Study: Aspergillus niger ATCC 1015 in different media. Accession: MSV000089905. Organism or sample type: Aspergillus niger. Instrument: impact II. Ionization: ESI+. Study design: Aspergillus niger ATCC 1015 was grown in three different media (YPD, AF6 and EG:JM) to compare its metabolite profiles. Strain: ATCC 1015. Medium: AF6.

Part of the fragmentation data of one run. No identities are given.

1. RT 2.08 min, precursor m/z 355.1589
Peak m/z, RelativeIntensity
133.0448, 100
179.0508, 52
249.2579, 39
157.0448, 37
161.0390, 37
225.0404, 36
257.1005, 33
181.0804, 30
171.0755, 29
160.9498, 28
129.0126, 27
245.0648, 27
219.9399, 26
206.9967, 25

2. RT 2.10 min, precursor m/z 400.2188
Peak m/z, RelativeIntensity
179.0505, 100
133.0446, 64
199.0560, 49
227.0835, 41
169.0472, 39
174.9643, 37
201.8606, 36
265.0581, 34
235.0559, 33
318.1263, 33
181.0865, 31
253.1263, 31
171.9451, 31
169.9811, 30

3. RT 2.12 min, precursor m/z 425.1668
Peak m/z, RelativeIntensity
133.0446, 100
161.0400, 70
321.0823, 67
187.0922, 36
125.0177, 31
179.0514, 29
285.0587, 26
204.9539, 22
143.0284, 20
257.0654, 20
115.0343, 18
222.9631, 16
139.0333, 14
322.0837, 12

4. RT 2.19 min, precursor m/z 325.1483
Peak m/z, RelativeIntensity
279.0923, 100
157.0450, 30
173.0415, 17
169.0458, 16
183.1443, 13
141.0492, 11
280.0921, 10
121.0980, 9
221.0437, 9
133.0450, 9
201.0473, 9
226.0469, 9
256.9688, 8
165.0515, 8

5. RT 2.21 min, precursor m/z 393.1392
Peak m/z, RelativeIntensity
149.0183, 100
309.1499, 27
167.0302, 25
133.0447, 18
391.1223, 17
311.1663, 17
162.0437, 15
201.9531, 15
189.0715, 14
315.1054, 12
190.8700, 12
150.0219, 11
187.0927, 10
191.0327, 10

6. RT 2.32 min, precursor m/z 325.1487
Peak m/z, RelativeIntensity
279.0922, 100
169.0450, 39
201.0436, 30
181.0820, 27
161.0389, 23
216.9880, 22
248.9570, 21
173.0412, 20
157.0464, 17
238.9613, 16
284.2941, 16
115.0339, 15
141.0497, 15
203.9558, 13

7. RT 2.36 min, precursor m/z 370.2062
Peak m/z, RelativeIntensity
169.0444, 100
161.0403, 71
167.0295, 62
133.0447, 58
237.9533, 55
187.0562, 48
179.0511, 43
288.9649, 38
139.9520, 37
250.9579, 36
141.0506, 35
248.9583, 34
305.1226, 32
195.0263, 31

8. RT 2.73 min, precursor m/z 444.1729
Peak m/z, RelativeIntensity
257.0968, 100
133.0447, 77
345.1191, 51
271.0420, 49
289.0543, 41
179.0506, 37
161.0394, 33
199.0908, 31
327.1099, 30
115.0337, 27
243.0467, 27
285.0943, 22
251.0537, 21
181.0819, 17

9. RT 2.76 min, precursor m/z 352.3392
Peak m/z, RelativeIntensity
227.1992, 100
133.0447, 97
263.0155, 86
245.9463, 85
221.9999, 68
273.2569, 64
226.0502, 63
208.8792, 58
228.2035, 58
125.0174, 54
174.9641, 54
192.0607, 54
285.0894, 52
180.9304, 49

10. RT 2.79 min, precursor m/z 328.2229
Peak m/z, RelativeIntensity
225.8034, 100
169.1284, 94
133.0439, 87
270.2756, 74
280.0994, 61
192.0056, 61
172.8565, 58
284.2928, 57
254.8646, 55
180.8641, 50
161.0416, 48
267.8916, 48
153.9895, 46
155.1036, 46

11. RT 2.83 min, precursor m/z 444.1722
Peak m/z, RelativeIntensity
133.0444, 100
161.0401, 90
271.0438, 87
345.1174, 80
327.1071, 69
289.0540, 52
199.0930, 49
115.0337, 43
285.0951, 41
179.0505, 39
235.1149, 37
181.0822, 29
355.1028, 22
317.0497, 22

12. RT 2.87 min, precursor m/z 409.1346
Peak m/z, RelativeIntensity
271.0432, 100
285.0944, 70
225.0360, 70
229.0310, 52
133.0442, 52
181.0819, 48
143.0288, 45
125.0191, 43
161.0399, 43
138.9973, 41
129.0132, 41
115.0341, 38
199.0940, 34
183.0242, 26

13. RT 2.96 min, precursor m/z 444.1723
Peak m/z, RelativeIntensity
271.0439, 100
345.1179, 87
133.0443, 72
161.0398, 72
327.1064, 60
289.0541, 51
179.0508, 44
199.0933, 41
285.0952, 40
243.0479, 32
181.0828, 30
235.1149, 30
355.1023, 29
299.0392, 25

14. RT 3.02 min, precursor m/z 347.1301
Peak m/z, RelativeIntensity
155.1014, 100
276.8943, 64
182.9706, 53
344.2013, 53
227.1977, 52
347.1292, 50
267.0785, 50
190.9958, 41
291.0660, 39
172.1325, 34
189.9857, 32
174.0161, 31
177.8608, 31
182.0896, 30

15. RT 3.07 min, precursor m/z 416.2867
Peak m/z, RelativeIntensity
235.1156, 100
379.0326, 78
361.1487, 77
363.1287, 58
331.1387, 58
371.2265, 50
289.0898, 44
345.1173, 44
379.1606, 42
416.2875, 38
413.2681, 34
253.1259, 33
379.0706, 32
245.0984, 31

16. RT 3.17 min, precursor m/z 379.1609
Peak m/z, RelativeIntensity
214.0976, 100
143.0280, 83
125.0193, 60
211.1407, 60
232.0724, 58
133.0454, 57
217.8562, 48
235.8591, 39
295.1947, 39
301.0433, 38
207.0262, 35
235.9142, 35
191.8322, 34
336.2208, 33

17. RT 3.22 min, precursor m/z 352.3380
Peak m/z, RelativeIntensity
127.0884, 100
211.1404, 89
227.1989, 71
201.8615, 66
267.0791, 62
211.1849, 62
218.8591, 58
185.1674, 56
236.8328, 55
136.0702, 49
189.0330, 46
280.1315, 44
229.0317, 40
302.3623, 38

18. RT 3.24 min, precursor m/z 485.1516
Peak m/z, RelativeIntensity
289.0914, 100
233.0260, 54
407.0851, 34
189.0331, 28
251.0368, 28
467.1430, 27
361.0761, 27
179.0527, 26
187.0195, 25
290.0953, 24
449.1310, 23
205.0322, 22
403.1215, 21
161.0392, 20

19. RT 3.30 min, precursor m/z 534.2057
Peak m/z, RelativeIntensity
463.1462, 100
407.0832, 43
481.1578, 41
464.1497, 24
245.0986, 16
361.0761, 15
425.0929, 13
482.1612, 12
203.0517, 10
193.0674, 10
389.0702, 8
235.1152, 8
403.1259, 7
408.0880, 7

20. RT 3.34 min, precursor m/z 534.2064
Peak m/z, RelativeIntensity
361.0768, 100
157.0452, 54
139.0337, 44
347.0605, 35
189.0348, 32
301.0538, 32
203.0522, 31
161.0398, 25
187.0208, 25
143.0286, 24
407.0835, 21
199.0932, 20
233.0267, 19
193.0675, 18

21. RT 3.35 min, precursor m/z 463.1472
Peak m/z, RelativeIntensity
187.0200, 100
157.0458, 37
243.0839, 20
211.1395, 20
143.0294, 17
139.0351, 16
189.0336, 14
188.0226, 12
141.9523, 11
161.0397, 10
264.0610, 9
251.0525, 9
257.0107, 9
212.9322, 8

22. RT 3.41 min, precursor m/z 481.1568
Peak m/z, RelativeIntensity
187.0195, 100
125.0196, 37
139.0340, 28
157.0451, 27
205.0299, 21
143.0300, 20
133.0447, 19
225.0433, 19
198.0299, 16
259.8852, 16
219.0040, 14
247.0387, 14
233.0254, 14
229.0268, 13

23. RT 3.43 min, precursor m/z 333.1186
Peak m/z, RelativeIntensity
173.1240, 100
128.1037, 38
270.2776, 29
227.1972, 25
217.9043, 22
197.8220, 21
199.9389, 21
201.9496, 20
254.8658, 18
198.8625, 17
260.1053, 17
208.0319, 17
191.9229, 16
158.9557, 16

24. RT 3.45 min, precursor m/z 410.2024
Peak m/z, RelativeIntensity
211.1394, 100
216.9883, 69
187.0188, 68
243.9672, 65
372.1771, 62
194.1122, 57
323.2265, 53
181.0840, 52
161.0399, 46
133.0457, 45
256.2596, 42
271.0451, 41
115.9512, 39
213.9958, 39

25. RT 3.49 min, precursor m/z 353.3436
Peak m/z, RelativeIntensity
311.3119, 100
329.3222, 81
185.1669, 28
330.3267, 27
241.2320, 25
157.1363, 24
312.3151, 23
213.1992, 22
172.1299, 18
127.0879, 17
309.2988, 17
310.2980, 17
259.2423, 16
143.1215, 15

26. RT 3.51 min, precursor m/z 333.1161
Peak m/z, RelativeIntensity
333.1146, 100
173.1246, 53
201.9527, 34
201.1197, 17
287.0731, 16
272.8748, 16
301.0898, 15
313.2725, 12
277.0530, 12
319.2818, 11
255.8654, 11
129.0493, 10
311.3120, 10
245.9444, 10

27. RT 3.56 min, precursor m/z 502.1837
Peak m/z, RelativeIntensity
187.0196, 100
233.0251, 59
289.0898, 58
347.0592, 46
301.0525, 31
205.0304, 29
257.0977, 27
115.0351, 26
347.0931, 26
348.0627, 26
181.0820, 24
143.0290, 24
194.1119, 23
243.0841, 22

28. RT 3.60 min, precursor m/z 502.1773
Peak m/z, RelativeIntensity
187.0194, 100
233.0272, 44
243.0846, 42
143.0295, 41
205.0316, 34
133.0444, 27
347.0621, 27
161.0399, 26
115.0347, 22
347.0939, 21
329.0490, 21
268.2977, 20
289.0873, 18
179.0502, 17

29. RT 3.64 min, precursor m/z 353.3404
Peak m/z, RelativeIntensity
227.1991, 100
267.0776, 84
280.1323, 81
336.1951, 72
250.0889, 67
182.0333, 65
148.9662, 63
224.9540, 54
136.1176, 49
204.9091, 49
255.8653, 47
224.1235, 44
121.0660, 42
179.0015, 42

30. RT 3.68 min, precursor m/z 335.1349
Peak m/z, RelativeIntensity
201.9516, 100
287.0731, 57
301.0916, 37
255.2285, 29
219.9636, 29
189.0349, 26
215.0518, 26
272.8808, 24
245.0974, 23
316.1566, 21
179.9843, 20
187.9357, 20
161.0421, 20
254.8625, 20

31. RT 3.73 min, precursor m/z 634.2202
Peak m/z, RelativeIntensity
193.0671, 100
343.0990, 78
311.3092, 67
289.0562, 65
235.1154, 57
187.0914, 51
179.0496, 51
245.0995, 46
335.0621, 42
227.0548, 40
329.3216, 39
127.0884, 38
213.2042, 38
329.1777, 38

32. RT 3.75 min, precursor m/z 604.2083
Peak m/z, RelativeIntensity
289.0537, 100
271.0441, 69
133.0435, 68
235.1166, 61
179.0505, 54
199.0921, 49
161.0396, 38
317.0481, 36
307.0652, 36
181.0817, 30
285.0588, 28
373.1129, 28
345.1140, 23
290.0554, 21

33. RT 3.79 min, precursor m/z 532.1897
Peak m/z, RelativeIntensity
361.0765, 100
133.0441, 89
179.0505, 62
187.0198, 60
161.0399, 57
139.0350, 54
157.0450, 52
143.0294, 48
463.1446, 48
193.0662, 43
203.0513, 39
181.0812, 33
187.0915, 33
247.0437, 30

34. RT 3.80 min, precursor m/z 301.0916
Peak m/z, RelativeIntensity
282.2788, 100
265.2502, 39
257.2451, 35
139.0330, 24
247.2399, 20
217.8542, 18
283.1049, 17
283.2803, 16
284.2895, 16
226.8694, 15
191.9760, 15
283.1761, 15
155.1390, 14
298.3095, 12

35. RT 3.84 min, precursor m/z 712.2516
Peak m/z, RelativeIntensity
193.0672, 100
289.0888, 58
335.0966, 53
133.0440, 47
449.1281, 33
187.0207, 30
281.0620, 28
139.0328, 24
175.0550, 24
179.0508, 20
353.1077, 20
233.0258, 18
194.1128, 18
205.0319, 18

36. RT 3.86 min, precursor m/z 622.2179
Peak m/z, RelativeIntensity
409.1359, 100
391.1245, 72
606.4330, 65
551.1639, 57
392.1288, 56
605.4324, 51
508.3202, 46
587.1849, 46
363.1318, 42
373.1149, 35
507.3216, 31
588.1907, 27
263.1076, 24
203.0904, 24

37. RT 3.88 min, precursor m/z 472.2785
Peak m/z, RelativeIntensity
249.0374, 100
155.0659, 60
261.1323, 45
194.1112, 38
240.0761, 36
291.1114, 36
133.0813, 35
155.9844, 29
191.9257, 29
195.1188, 29
139.0703, 28
250.0408, 27
179.0487, 26
241.1012, 26

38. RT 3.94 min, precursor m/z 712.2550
Peak m/z, RelativeIntensity
193.0670, 100
335.0973, 56
449.1323, 38
175.0556, 33
161.0398, 29
179.0514, 28
289.0896, 24
233.0275, 22
243.0835, 19
317.0869, 18
157.0444, 17
133.0443, 17
285.0595, 15
187.0201, 14

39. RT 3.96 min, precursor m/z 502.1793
Peak m/z, RelativeIntensity
187.0198, 100
347.0604, 80
329.0511, 52
233.0264, 48
301.0544, 46
143.0294, 23
189.0356, 19
289.0902, 17
161.0397, 17
115.0337, 17
205.0298, 16
330.0535, 16
199.0921, 15
181.0818, 15

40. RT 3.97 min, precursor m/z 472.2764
Peak m/z, RelativeIntensity
249.0372, 100
194.1122, 32
212.0463, 20
201.9527, 19
211.9463, 17
195.1187, 17
161.0392, 16
203.0510, 15
298.9969, 15
321.0833, 14
269.0237, 14
360.8842, 14
144.9737, 13
169.9991, 13

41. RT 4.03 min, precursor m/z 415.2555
Peak m/z, RelativeIntensity
187.0197, 100
243.0842, 20
174.9641, 17
190.9598, 16
233.0257, 15
289.0890, 14
115.0336, 11
205.0295, 10
132.9534, 9
186.9658, 8
161.0397, 7
188.0226, 7
303.0126, 7
149.0186, 6

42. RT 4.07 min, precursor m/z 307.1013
Peak m/z, RelativeIntensity
187.0204, 100
125.0188, 56
188.0240, 19
143.0288, 17
161.0396, 17
244.8808, 16
303.2822, 15
115.0340, 14
184.8601, 13
168.8639, 12
254.8677, 12
177.0619, 11
203.0534, 10
157.0972, 9

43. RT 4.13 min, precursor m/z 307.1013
Peak m/z, RelativeIntensity
187.0197, 100
254.8647, 54
303.2808, 41
304.2807, 35
121.0077, 34
217.8566, 31
125.0187, 30
173.8640, 29
138.9987, 29
227.1974, 28
215.1266, 26
173.0401, 25
231.0857, 25
135.1117, 23

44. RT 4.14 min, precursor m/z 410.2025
Peak m/z, RelativeIntensity
211.1415, 100
133.0441, 80
186.9648, 65
174.9651, 64
138.9969, 53
143.0293, 52
177.0870, 50
198.0274, 39
195.0974, 38
336.8598, 35
295.1919, 30
199.0553, 30
187.0557, 29
327.2124, 28

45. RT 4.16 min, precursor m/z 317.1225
Peak m/z, RelativeIntensity
256.2609, 100
155.1014, 60
202.1042, 40
192.8410, 38
163.1059, 37
139.9577, 36
140.9829, 36
194.1103, 34
177.9339, 32
257.2641, 30
199.1247, 30
139.0699, 28
147.0431, 27
150.0307, 26

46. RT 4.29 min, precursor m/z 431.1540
Peak m/z, RelativeIntensity
219.0442, 100
431.1549, 24
177.0865, 16
235.0921, 10
178.0915, 8
133.0442, 6
220.0478, 6
413.1403, 5
129.0124, 5
138.9976, 4
197.1028, 4
236.0938, 4
253.1014, 3

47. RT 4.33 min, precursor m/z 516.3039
Peak m/z, RelativeIntensity
203.0516, 100
187.0559, 93
233.0632, 73
155.0656, 66
189.0352, 60
177.1071, 56
133.0803, 55
169.0449, 54
133.0443, 49
161.0402, 46
305.1590, 39
215.0506, 35
499.2754, 34
287.1494, 32

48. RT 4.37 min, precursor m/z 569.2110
Peak m/z, RelativeIntensity
264.9984, 100
195.0981, 89
204.9763, 72
177.0863, 65
215.9672, 42
321.9980, 42
283.0091, 40
450.0460, 40
263.9920, 32
232.9711, 29
161.0405, 29
319.1181, 27
250.9825, 27
266.0051, 26

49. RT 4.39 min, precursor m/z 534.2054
Peak m/z, RelativeIntensity
193.0668, 100
157.0452, 66
133.0442, 55
161.0401, 53
139.0338, 49
179.0508, 46
187.0198, 38
175.0554, 27
393.1004, 24
463.1456, 23
289.0903, 22
243.0842, 20
233.0266, 18
115.0334, 15

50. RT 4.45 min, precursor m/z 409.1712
Peak m/z, RelativeIntensity
177.0870, 100
195.0977, 43
133.0445, 32
149.0912, 31
179.0512, 15
159.0759, 12
213.1087, 11
178.0900, 11
131.0809, 10
125.0182, 6
121.0956, 6
167.1022, 6
196.1018, 5
150.0950, 4

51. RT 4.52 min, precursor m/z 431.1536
Peak m/z, RelativeIntensity
431.1536, 100
413.1429, 32
219.0443, 12
196.1017, 11
195.0984, 8
178.0901, 6
414.1477, 6
150.0944, 5
387.1635, 4
197.1022, 4
177.0874, 4
149.0912, 3
271.0772, 3
214.0258, 3

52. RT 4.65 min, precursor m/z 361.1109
Peak m/z, RelativeIntensity
194.1113, 100
139.0341, 83
157.0444, 55
170.1132, 41
191.0355, 37
133.0452, 33
155.1015, 31
174.0500, 29
207.0656, 24
185.0391, 20
361.1109, 19
152.1013, 17
193.0830, 16
201.1211, 15

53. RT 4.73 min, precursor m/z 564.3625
Peak m/z, RelativeIntensity
133.0809, 100
177.1077, 76
177.0866, 18
221.1352, 14
289.0527, 10
134.0852, 10
271.0438, 10
195.0977, 9
175.0929, 9
561.1818, 8
194.1113, 7
161.0405, 7
155.1032, 6
273.0944, 6

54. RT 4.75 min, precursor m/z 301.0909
Peak m/z, RelativeIntensity
149.0914, 100
139.0339, 82
177.0868, 66
131.0810, 41
195.0966, 34
121.0602, 23
133.0963, 14
121.0993, 13
109.0243, 12
153.0486, 9
150.0936, 9
167.1022, 9
132.0853, 8
159.0762, 7

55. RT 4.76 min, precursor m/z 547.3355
Peak m/z, RelativeIntensity
361.1124, 100
373.1489, 67
285.0429, 58
194.1117, 54
133.0443, 46
139.0338, 43
255.0448, 43
223.0385, 41
161.0410, 39
319.1188, 37
359.1316, 36
203.0511, 33
324.0247, 31
195.1001, 29

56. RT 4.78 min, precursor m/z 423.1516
Peak m/z, RelativeIntensity
138.9977, 100
243.0476, 66
129.0131, 59
139.0339, 55
157.0449, 38
285.0599, 30
157.0091, 28
133.0444, 27
271.0438, 25
185.0772, 22
115.0340, 19
161.0405, 18
140.0012, 16
177.0868, 16

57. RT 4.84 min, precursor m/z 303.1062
Peak m/z, RelativeIntensity
149.0911, 100
139.0338, 70
111.0387, 70
131.0806, 54
177.0868, 40
121.0957, 19
157.0440, 17
195.0980, 16
121.0596, 16
167.1011, 14
135.0378, 7
159.0771, 6
150.0943, 6
132.0836, 6

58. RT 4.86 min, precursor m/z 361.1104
Peak m/z, RelativeIntensity
215.0496, 100
139.0340, 85
140.0373, 80
361.1111, 80
157.0450, 47
158.0485, 41
187.0199, 39
188.0231, 34
233.0604, 21
141.0382, 18
170.1126, 15
189.0239, 14
125.0190, 14
115.0340, 13

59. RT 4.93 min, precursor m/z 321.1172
Peak m/z, RelativeIntensity
149.0913, 100
131.0800, 34
177.0872, 32
195.0979, 18
167.1020, 18
121.0964, 12
198.9778, 12
159.0759, 9
150.0952, 9
178.0897, 7
215.0664, 5
135.0759, 5
168.1068, 4
196.1002, 4

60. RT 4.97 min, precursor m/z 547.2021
Peak m/z, RelativeIntensity
271.0773, 100
299.1092, 49
258.0167, 37
276.0279, 18
272.0797, 14
303.0147, 9
230.0213, 8
377.1436, 8
300.1127, 8
241.0120, 8
169.9981, 7
325.0350, 7
259.0230, 7
321.0259, 7
